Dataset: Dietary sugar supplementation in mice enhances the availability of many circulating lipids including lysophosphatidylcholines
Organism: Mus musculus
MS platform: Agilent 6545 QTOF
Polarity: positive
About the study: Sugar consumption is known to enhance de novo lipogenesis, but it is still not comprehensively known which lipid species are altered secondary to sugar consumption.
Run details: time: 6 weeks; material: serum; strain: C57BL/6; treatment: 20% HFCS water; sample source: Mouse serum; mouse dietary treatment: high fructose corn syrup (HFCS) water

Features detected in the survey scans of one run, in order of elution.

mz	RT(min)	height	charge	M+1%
855.7	23.95	1.6e3	1	45
923.8	23.95	9.5e2	-	-
908.8	23.96	1.8e3	1	20
897.7	23.96	9.7e2	1	61
894.8	23.98	1.9e3	1	60
552.5	23.98	3.8e2	-	-
859.8	24.00	7.0e2	-	-
551.5	24.00	6.2e2	-	-
990.9	24.00	3.5e2	-	-
937.9	24.00	4.8e2	-	-
943.8	24.01	1.2e3	-	-
931.8	24.02	1.6e3	-	-
230.2	24.04	3.6e2	-	-
1498.4	24.05	6.8e2	1	145
201.2	24.05	1.6e3	-	-
176.2	24.05	9.7e2	-	-
1065.9	24.05	5.0e2	-	-
271.2	24.05	4.5e2	-	-
892.6	24.05	4.1e2	-	-
247.2	24.06	2.3e3	1	19
215.2	24.06	2.3e3	1	21
229.2	24.06	2.1e3	-	-
179.2	24.06	1.5e3	-	-
233.2	24.06	1.4e3	1	28
221.2	24.06	1.0e3	-	-
150.1	24.06	5.9e2	-	-
743.6	24.06	4.1e2	-	-
231.2	24.06	4.0e2	-	-
259.2	24.07	2.0e3	1	24
203.2	24.07	2.0e3	1	24
189.2	24.07	1.8e3	-	-
219.2	24.07	1.7e3	-	-
287.3	24.07	1.7e3	1	28
193.2	24.07	1.5e3	-	-
329.2	24.07	1.1e3	-	-
261.3	24.07	1.0e3	-	-
313.3	24.07	9.2e2	-	-
386.4	24.07	7.8e2	-	-
159.1	24.07	7.6e2	-	-
784.7	24.07	6.7e2	1	65
173.1	24.07	5.1e2	-	-
255.2	24.07	4.6e2	-	-
217.2	24.08	1.8e3	1	19
165.2	24.08	1.3e3	-	-
205.2	24.08	1.1e3	-	-
1066.9	24.08	4.2e2	-	-
984.9	24.08	4.0e2	-	-
756.7	24.08	4.0e2	-	-
770.7	24.08	3.9e2	-	-
741.6	24.09	2.3e3	1	56
381.4	24.09	1.2e3	1	41
151.1	24.09	1.0e3	-	-
258.2	24.09	7.4e2	-	-
191.2	24.09	5.3e2	-	-
677.6	24.09	5.1e2	-	-
804.5	24.09	5.3e2	-	-
1416.2	24.09	4.3e2	1	101
440.4	24.09	3.6e2	-	-
765.6	24.09	3.6e2	-	-
735.5	24.10	1.3e3	1	61
914.8	24.10	5.5e2	1	56
515.4	24.10	4.6e2	-	-
985.9	24.10	3.5e2	-	-
933.8	24.11	1.7e3	-	-
978.9	24.11	1.6e3	1	78
676.6	24.11	8.3e2	-	-
1004.9	24.11	6.9e2	1	85
893.8	24.11	5.0e2	-	-
940.8	24.11	4.6e2	1	92
211.2	24.11	4.5e2	-	-
1038.9	24.11	4.4e2	1	84
908.8	24.12	1.7e3	1	28
952.8	24.12	1.3e3	-	-
1024.9	24.12	1.2e3	1	76
501.4	24.12	6.2e2	-	-
839.8	24.12	6.2e2	-	-
1048.9	24.12	4.9e2	1	77
1022.9	24.12	4.1e2	1	72
478.4	24.12	3.6e2	-	-
1006.9	24.12	3.3e2	-	-
283.3	24.13	1.1e3	-	-
921.9	24.13	4.1e2	-	-
922.9	24.14	4.3e2	-	-
884.8	24.14	4.1e2	-	-
895.8	24.14	1.8e3	1	64
838.8	24.14	1.2e3	-	-
707.6	24.14	8.5e2	-	-
869.8	24.14	6.2e2	1	80
957.9	24.14	3.6e2	-	-
669.6	24.15	1.7e3	1	54
942.8	24.15	6.4e2	-	-
733.6	24.16	1.1e3	1	59
1343.2	24.16	9.2e2	-	-
647.6	24.16	5.2e2	-	-
284.3	24.16	4.5e2	-	-
487.4	24.16	4.4e2	-	-
225.2	24.16	3.8e2	-	-
711.5	24.17	7.2e2	1	63
1371.2	24.17	3.8e2	-	-
1573.4	24.18	6.3e2	1	99
1572.4	24.19	3.5e2	-	-
731.6	24.19	7.1e2	-	-
395.4	24.19	6.6e2	-	-
808.8	24.19	4.8e2	-	-
529.5	24.19	4.1e2	-	-
303.2	24.20	6.3e2	-	-
286.3	24.20	5.1e2	-	-
244.2	24.21	1.9e3	-	-
166.2	24.21	5.6e2	-	-
700.6	24.21	4.6e2	-	-
159.1	24.22	1.8e3	-	-
235.2	24.22	1.7e3	-	-
187.1	24.22	1.6e3	-	-
255.2	24.22	1.1e3	-	-
663.5	24.22	4.8e2	-	-
245.2	24.23	2.6e3	1	19
261.3	24.23	2.6e3	-	-
313.3	24.23	2.3e3	1	28
207.2	24.23	2.3e3	-	-
299.3	24.23	1.5e3	1	29
285.3	24.23	1.4e3	-	-
271.2	24.23	1.3e3	-	-
834.8	24.23	1.0e3	1	68
719.6	24.23	9.2e2	-	-
327.3	24.23	8.3e2	-	-
760.7	24.23	7.7e2	1	65
860.8	24.24	1.0e3	1	69
241.2	24.24	6.9e2	-	-
150.1	24.24	1.5e3	-	-
173.1	24.24	1.1e3	-	-
301.3	24.24	5.3e2	-	-
1363.2	24.24	5.2e2	1	114
249.3	24.25	1.1e3	-	-
936.7	24.25	7.6e2	-	-
262.3	24.25	5.4e2	-	-
606.6	24.27	3.7e2	-	-
937.8	24.28	1.1e3	-	-
960.9	24.29	1.8e3	-	-
947.9	24.29	5.2e2	-	-
1647.4	24.29	5.1e2	1	102
579.5	24.29	3.6e2	-	-
1026.9	24.29	2.0e3	1	74
922.9	24.29	1.7e3	1	72
911.8	24.29	1.5e3	-	-
936.9	24.29	7.4e2	1	66
987.9	24.29	4.1e2	-	-
1368.2	24.30	2.0e3	1	107
605.6	24.30	9.9e2	-	-
980.9	24.30	7.4e2	1	61
678.6	24.30	7.2e2	-	-
577.5	24.30	5.9e2	-	-
886.8	24.30	5.0e2	1	78
603.5	24.30	4.1e2	-	-
936.8	24.31	2.6e3	1	19
937.8	24.31	1.6e3	1	36
283.3	24.31	8.6e2	-	-
744.6	24.31	6.5e2	-	-
712.6	24.31	3.8e2	-	-
935.8	24.32	2.3e3	-	-
1006.9	24.32	7.4e2	1	80
912.8	24.32	6.7e2	-	-
925.8	24.32	4.8e2	-	-
482.4	24.32	4.0e2	-	-
883.8	24.33	2.1e3	1	51
722.6	24.34	8.6e2	-	-
1041.0	24.34	7.1e2	-	-
983.9	24.34	3.9e2	-	-
893.8	24.34	9.3e2	-	-
719.6	24.35	6.6e2	-	-
689.6	24.35	3.5e2	-	-
721.6	24.36	1.8e3	-	-
256.3	24.36	1.0e3	-	-
687.6	24.36	1.0e3	-	-
381.4	24.36	1.0e3	1	41
764.6	24.36	8.6e2	1	45
747.6	24.36	8.6e2	1	65
982.9	24.36	5.4e2	-	-
942.8	24.36	3.6e2	-	-
678.6	24.37	2.2e3	1	45
283.3	24.37	9.9e2	-	-
698.6	24.38	5.7e2	-	-
866.8	24.38	4.7e2	1	64
731.6	24.38	4.7e2	-	-
1268.1	24.38	9.8e2	1	72
1294.1	24.39	1.6e3	1	113
687.6	24.39	1.5e3	1	66
163.1	24.40	2.3e3	-	-
730.7	24.40	4.5e2	-	-
1056.0	24.40	3.7e2	-	-
944.9	24.41	1.5e3	1	70
221.2	24.41	1.2e3	-	-
1263.2	24.41	3.6e2	-	-
971.9	24.41	3.4e2	-	-
151.1	24.42	2.1e3	-	-
231.2	24.42	9.2e2	-	-
663.5	24.42	5.7e2	1	64
275.3	24.42	5.3e2	-	-
623.6	24.42	4.4e2	-	-
395.4	24.42	3.7e2	-	-
261.3	24.43	1.8e3	1	28
